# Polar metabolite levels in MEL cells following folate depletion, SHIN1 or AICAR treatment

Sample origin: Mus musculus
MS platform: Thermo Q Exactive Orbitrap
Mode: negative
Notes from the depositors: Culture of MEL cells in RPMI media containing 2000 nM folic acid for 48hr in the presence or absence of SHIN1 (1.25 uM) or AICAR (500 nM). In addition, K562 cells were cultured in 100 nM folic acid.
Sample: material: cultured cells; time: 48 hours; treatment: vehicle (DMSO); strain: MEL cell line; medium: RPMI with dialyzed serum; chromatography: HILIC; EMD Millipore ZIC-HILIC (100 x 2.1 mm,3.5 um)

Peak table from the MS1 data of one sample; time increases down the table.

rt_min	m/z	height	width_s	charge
2.93	361.088	8.2e4	29	-
2.93	384.078	7.6e4	11	-
2.93	257.041	7.5e4	43	-
2.93	194.905	7.4e4	39	-
2.93	80.012	7.1e4	112	-
2.93	139.003	6.7e4	10	-
2.93	317.062	6.6e4	9	-
2.95	418.080	6.8e5	11	-
2.95	229.046	4.4e5	23	-
2.95	449.074	2.0e5	16	-
2.95	217.035	1.4e5	17	-
2.95	290.051	1.3e5	33	-
2.95	105.022	1.3e5	9	-
2.98	140.046	2.2e5	11	-
2.98	417.083	1.8e5	14	-
2.98	181.025	1.5e5	31	-
2.98	436.090	1.1e5	13	-
2.98	156.043	9.5e4	13	-
2.98	177.040	9.0e4	19	-
2.98	255.025	8.9e4	10	-
3.00	386.073	3.3e5	26	-
3.00	360.093	2.5e5	30	-
3.00	81.046	2.4e5	11	-
3.00	231.050	2.4e5	24	-
3.00	546.089	8.8e4	10	-
3.00	257.077	7.7e4	61	-
3.00	385.088	7.1e4	20	-
3.03	98.996	9.8e5	19	-
3.03	123.056	6.7e5	19	-
3.03	335.025	5.9e5	11	1
3.03	291.035	3.2e5	23	-
3.03	411.078	1.8e5	16	-
3.03	166.051	1.0e5	24	-
3.03	102.064	8.4e4	31	-
3.05	83.014	4.7e5	13	-
3.05	304.067	3.5e5	27	-
3.05	289.018	1.9e5	16	-
3.05	96.009	1.8e5	17	-
3.05	256.057	1.4e5	24	-
3.05	164.035	7.9e4	7	-
